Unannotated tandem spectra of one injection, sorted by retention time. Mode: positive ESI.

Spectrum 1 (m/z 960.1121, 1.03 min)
x = [925.1752, 874.6510, 870.5599, 731.2939, 669.5885];
int = [888, 844, 910, 888, 999];

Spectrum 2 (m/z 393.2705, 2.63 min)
x = [390.0024, 370.2057, 362.1884, 329.1791, 318.0117, 317.1784, 314.9921, 312.8486, 309.1675, 305.9571, 290.9057, 289.0455, 279.1553, 272.9236, 257.9893, 174.8681, 168.9823, 167.0402, 151.0306, 150.0196, 149.0221];
int = [359, 369, 505, 378, 427, 611, 369, 437, 340, 446, 601, 417, 456, 505, 485, 446, 534, 553, 388, 446, 999];

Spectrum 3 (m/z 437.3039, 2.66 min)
x = [435.2613, 423.3486, 420.8794, 376.1498, 363.9284, 357.9932, 353.3025, 352.1926, 331.9682, 324.1117, 281.1133, 280.9098, 266.9311, 246.9246, 233.1180, 218.0927, 217.9017, 182.9074, 173.0754, 171.0214, 160.8946, 158.9671];
int = [964, 678, 767, 981, 999, 785, 750, 839, 732, 696, 839, 713, 678, 678, 874, 767, 696, 750, 660, 678, 839, 910];

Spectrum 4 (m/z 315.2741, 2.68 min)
x = [313.2126, 313.1577, 305.1008, 285.2698, 272.0854, 262.2151, 259.0061, 257.9792, 251.2009, 242.9874, 240.9855, 237.9825, 235.0020, 215.9876, 199.1264, 180.9881, 177.0824, 167.1015, 162.9733, 149.0600, 109.0248, 101.9485];
int = [843, 391, 460, 382, 486, 530, 999, 426, 452, 417, 443, 434, 400, 426, 382, 365, 374, 426, 599, 469, 365, 400];

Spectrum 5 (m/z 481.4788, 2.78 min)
x = [479.2504, 458.2159, 421.1405, 407.2026, 405.0092, 399.1878, 379.9685, 363.0408, 359.2481, 354.8416, 343.2774, 337.0854, 301.8156, 292.0542, 207.1014, 197.1025, 180.1416, 175.1294, 156.0686, 141.1552, 140.1431, 95.0836];
int = [477, 324, 333, 369, 360, 378, 360, 360, 324, 477, 513, 342, 351, 468, 369, 423, 378, 369, 423, 423, 999, 351];

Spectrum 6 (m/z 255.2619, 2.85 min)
x = [253.1163, 242.1452, 234.9509, 231.0994, 217.1744, 217.1216, 217.0982, 197.9832, 196.0115, 194.7960, 182.9108, 180.9836, 179.9664, 178.9502, 175.0555, 168.9777, 166.9687, 166.1265, 164.9667, 163.9791, 159.1334, 151.1046];
int = [953, 666, 832, 999, 681, 802, 802, 757, 817, 711, 741, 711, 984, 968, 711, 847, 681, 999, 711, 847, 681, 817];

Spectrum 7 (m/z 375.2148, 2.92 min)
x = [373.2676, 373.2106, 373.1389, 368.6539, 361.6577, 355.2009, 347.0764, 342.1562, 332.8894, 329.1678, 305.1138, 295.0880, 274.0653, 258.9297, 256.0179, 255.1526, 216.1375, 212.9839, 207.0810, 195.1738, 164.0326, 111.0839];
int = [706, 689, 758, 672, 999, 706, 706, 741, 827, 689, 758, 947, 896, 723, 827, 655, 758, 741, 689, 896, 706, 810];

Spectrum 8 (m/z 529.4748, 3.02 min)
x = [521.2108, 486.2656, 482.3808, 436.9070, 423.2568, 422.8762, 403.0200, 399.1983, 382.9829, 346.2421, 340.1745, 296.9498, 258.1262, 242.9255, 229.1519, 226.1796, 225.1027, 215.1086, 212.1190, 161.0490, 140.1444, 123.1142];
int = [676, 705, 955, 778, 646, 646, 764, 749, 632, 720, 632, 720, 676, 676, 676, 661, 632, 999, 690, 690, 764, 646];

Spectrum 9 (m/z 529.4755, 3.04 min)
x = [526.2909, 511.6561, 507.5013, 466.8972, 456.2867, 448.9042, 427.6895, 403.1838, 393.8651, 342.2646, 338.8180, 321.1516, 316.1929, 309.1105, 285.1842, 277.1567, 270.1105, 234.1154, 217.1445, 190.0865, 140.1434, 123.1152];
int = [384, 336, 479, 336, 384, 368, 392, 408, 368, 999, 328, 376, 376, 368, 352, 424, 392, 376, 440, 376, 352, 903];

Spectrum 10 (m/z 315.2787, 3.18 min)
x = [313.2082, 296.9466, 292.1383, 292.0669, 291.9071, 276.8655, 275.9921, 273.8937, 266.2551, 255.1269, 254.9902, 253.2172, 239.0863, 235.1274, 205.1240, 196.1672, 187.0809, 183.0800, 158.9631, 135.0012, 132.0901, 101.0073];
int = [999, 192, 265, 192, 269, 201, 187, 196, 251, 233, 187, 201, 219, 228, 205, 196, 265, 187, 201, 182, 210, 196];

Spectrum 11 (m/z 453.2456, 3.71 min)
x = [451.2896, 422.3325, 417.2161, 413.2711, 410.9442, 409.2599, 408.2783, 405.9577, 404.9240, 403.3291, 388.9603, 370.1794, 354.9342, 322.8871, 269.1428, 265.1070, 260.9441, 250.7503, 239.1506, 228.0900, 158.9625, 124.9891];
int = [609, 656, 734, 734, 687, 999, 734, 781, 796, 656, 765, 796, 890, 656, 734, 734, 593, 624, 952, 781, 593, 859];

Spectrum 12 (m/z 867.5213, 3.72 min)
x = [824.7108, 813.9121, 784.3542, 761.7768, 757.7073, 747.1187, 737.3500, 683.0077, 635.9782, 583.8658, 485.1170, 464.0599, 458.2060, 455.1612, 454.1689, 453.2277, 453.1663, 438.2059, 437.1891, 432.0712, 388.1445, 130.9970];
int = [72, 70, 95, 75, 105, 97, 87, 70, 77, 79, 83, 77, 121, 73, 185, 101, 999, 89, 79, 77, 72, 87];

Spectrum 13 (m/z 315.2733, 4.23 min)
x = [313.2468, 313.2082, 313.1782, 313.1482, 309.1364, 300.0623, 255.2356, 251.2048, 239.1512, 237.1368, 232.9392, 225.7644, 223.0697, 211.9282, 179.9649, 175.0078, 149.0614, 147.1218, 144.9313, 141.0766];
int = [623, 999, 399, 470, 529, 517, 435, 541, 505, 411, 529, 693, 588, 411, 541, 623, 588, 470, 423, 576];

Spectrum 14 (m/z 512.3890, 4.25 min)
x = [479.8010, 470.2989, 452.9677, 432.8681, 401.2149, 378.9034, 356.1541, 311.1233, 309.2974, 307.9306, 306.9607, 305.9088, 280.9905, 271.1113, 226.9080, 208.1074, 147.0784, 81.0051];
int = [400, 360, 350, 440, 350, 420, 400, 350, 380, 370, 380, 999, 420, 420, 400, 350, 370, 380];

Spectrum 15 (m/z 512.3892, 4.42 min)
x = [510.4078, 507.0194, 479.2549, 469.3314, 468.2758, 437.8240, 394.3323, 344.1895, 301.1551, 264.1424, 248.1324, 236.1566, 232.1056, 226.9523, 224.1522, 223.1354, 222.1150, 178.0848, 150.0538];
int = [328, 273, 273, 304, 289, 312, 374, 999, 359, 382, 359, 343, 429, 414, 414, 398, 492, 281, 273];

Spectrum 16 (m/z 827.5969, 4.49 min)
x = [825.9717, 825.3790, 824.4357, 823.3943, 807.4020, 799.4757, 795.8528, 770.5829, 764.8325, 696.3629, 693.4988, 672.2326, 651.7648, 572.7054, 560.8862, 554.8469, 538.3188, 531.3013, 434.2179, 418.9630, 374.8890, 339.0169];
int = [688, 661, 540, 324, 473, 999, 526, 513, 594, 540, 594, 526, 607, 500, 634, 473, 553, 540, 661, 486, 473, 540];

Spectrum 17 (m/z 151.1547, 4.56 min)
x = [136.1102, 135.1035, 134.0945, 132.0004, 120.0768, 107.9514, 104.0469];
int = [182, 999, 297, 131, 102, 144, 144];

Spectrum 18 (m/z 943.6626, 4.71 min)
x = [926.4981, 924.9594, 894.7402, 824.9245, 822.4860, 822.4135, 784.4452, 770.9279, 584.1688, 551.2380, 509.9021, 496.3342, 486.8534, 479.2570, 471.7332, 363.1747, 324.0771, 321.1714, 295.8997, 287.9681, 270.9850, 240.9180];
int = [674, 581, 581, 511, 511, 999, 581, 488, 523, 894, 476, 465, 569, 500, 592, 697, 465, 650, 581, 557, 523, 581];

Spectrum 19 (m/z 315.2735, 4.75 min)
x = [313.2114, 313.0817, 297.1229, 250.1561, 236.0750, 235.0458, 231.0423, 230.9425, 230.8941, 229.0354, 215.1414, 213.1236, 198.8971, 193.8945, 193.0808, 189.0541, 158.9651, 137.0596, 136.9687, 109.0752];
int = [999, 330, 427, 306, 379, 435, 347, 338, 338, 290, 290, 282, 314, 282, 363, 314, 355, 395, 298, 330];

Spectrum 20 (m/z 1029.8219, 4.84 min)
x = [1006.8625, 944.5480, 873.9114, 864.3613, 848.2035, 815.1406, 769.0282, 754.8302, 745.6683, 668.0981, 662.2682, 661.2240, 528.3334, 527.3269, 526.3256, 526.2742, 525.2841, 525.1701, 522.2543, 510.1221, 304.1714, 203.0663];
int = [41, 46, 39, 42, 37, 37, 41, 37, 39, 37, 38, 43, 124, 326, 999, 53, 48, 45, 70, 41, 52, 41];

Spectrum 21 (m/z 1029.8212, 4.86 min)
x = [528.3312, 527.3258, 526.3249, 525.2597, 186.0944];
int = [144, 353, 999, 39, 31];

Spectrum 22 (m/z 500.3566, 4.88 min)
x = [487.3127, 471.2570, 470.2499, 469.2513, 468.2463, 415.2746, 374.2328, 346.2361, 290.2071, 265.0556, 262.0779, 191.0672, 190.0851, 171.0632, 164.1062, 163.1032, 149.0835, 148.0741, 135.0765, 122.1639, 122.0650, 107.0890];
int = [208, 48, 69, 87, 227, 39, 999, 351, 36, 35, 35, 68, 127, 31, 928, 33, 55, 47, 53, 31, 31, 31];

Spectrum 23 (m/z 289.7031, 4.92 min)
x = [287.1440, 282.9012, 281.1550, 280.8266, 280.7366, 279.1253, 279.0920, 273.2166, 273.1050, 272.1440, 262.7056, 261.1341, 258.1122, 232.1075, 196.1058, 191.0672, 187.0753, 169.0650, 166.0515, 160.1299, 121.0638, 114.0132];
int = [154, 176, 512, 154, 148, 151, 157, 333, 154, 266, 160, 151, 394, 160, 142, 142, 266, 142, 148, 375, 999, 179];

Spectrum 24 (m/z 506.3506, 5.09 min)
x = [504.2886, 504.2242, 470.2947, 460.9919, 459.2036, 451.1843, 446.8666, 439.2648, 437.1655, 425.8445, 401.1859, 386.7230, 375.2443, 374.2318, 346.2383, 316.8659, 258.8816, 249.2121, 190.0902, 173.0314, 165.0125, 164.1055];
int = [353, 300, 373, 306, 320, 293, 306, 313, 293, 293, 306, 393, 386, 999, 393, 293, 393, 326, 306, 339, 326, 559];

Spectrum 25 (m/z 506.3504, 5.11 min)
x = [504.0877, 487.3025, 480.7884, 470.2893, 442.8881, 429.1895, 427.3159, 426.8759, 414.2832, 386.7349, 381.8201, 375.2430, 374.2322, 371.1643, 324.8498, 302.9777, 300.9169, 294.8999, 213.0913, 175.0343, 164.1060, 146.0958];
int = [355, 613, 338, 903, 411, 355, 363, 338, 371, 371, 338, 862, 999, 338, 395, 355, 363, 427, 330, 355, 604, 338];

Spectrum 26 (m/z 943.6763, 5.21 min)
x = [943.6797, 941.0079, 940.5684, 925.5153, 879.9255, 879.2704, 867.0114, 862.7162, 857.4903, 853.6927, 821.4185, 803.7319, 759.5215, 706.8739, 656.7543, 613.3957, 439.0312, 417.1431, 292.9076, 288.1526, 270.1983, 258.9487];
int = [443, 511, 477, 500, 477, 466, 511, 477, 477, 443, 999, 715, 545, 500, 454, 522, 454, 477, 522, 466, 500, 488];

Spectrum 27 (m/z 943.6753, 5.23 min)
x = [925.4948, 904.9385, 867.6035, 859.8258, 855.7347, 846.8406, 844.7978, 843.7917, 836.4326, 824.7627, 822.4100, 810.4931, 749.7538, 697.7146, 677.7141, 594.8799, 536.9002, 502.9980, 315.0020, 234.9262, 226.9646, 132.9859];
int = [999, 463, 391, 525, 556, 525, 453, 463, 391, 484, 401, 391, 463, 535, 401, 422, 391, 401, 412, 391, 669, 391];

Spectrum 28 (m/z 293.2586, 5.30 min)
x = [291.2243, 291.1582, 291.1234, 275.2258, 274.0815, 273.2204, 214.0922, 197.8794, 197.0070, 176.9321, 173.1334, 163.0985, 162.1444, 161.1412, 160.1341, 158.1198, 152.0525, 149.0230, 147.0931, 142.1353, 102.0961];
int = [266, 231, 251, 226, 181, 186, 261, 176, 261, 261, 231, 256, 392, 442, 999, 382, 266, 216, 266, 201, 296];

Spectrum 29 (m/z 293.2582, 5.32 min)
x = [291.1899, 291.1364, 279.9132, 275.1938, 274.2231, 273.2134, 257.1235, 254.9489, 254.8917, 251.1600, 247.1304, 226.9505, 214.9803, 214.9132, 161.1324, 160.1326, 158.1144, 149.0215, 142.1210, 140.1283, 140.1071, 134.1240];
int = [140, 109, 121, 200, 149, 219, 112, 106, 115, 121, 143, 94, 146, 167, 109, 999, 97, 137, 146, 134, 185, 161];

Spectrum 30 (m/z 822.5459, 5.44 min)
x = [782.0956, 777.2008, 763.7740, 761.7791, 758.9041, 737.9576, 729.7214, 726.0709, 687.7504, 677.9647, 620.7776, 604.2831, 509.2313, 502.2685, 454.1879, 342.0513, 338.9743, 331.9298, 326.8955, 231.0678, 226.9493, 220.9309];
int = [552, 526, 500, 552, 500, 552, 644, 591, 539, 513, 539, 999, 513, 578, 539, 552, 763, 539, 658, 644, 539, 605];

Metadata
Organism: Cyanobacteria
Mass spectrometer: maXis
Preparation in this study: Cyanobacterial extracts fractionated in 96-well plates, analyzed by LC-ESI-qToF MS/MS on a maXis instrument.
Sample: method: LC-ESI-qToF MS/MS, maXis
Study: Cyanobacteria
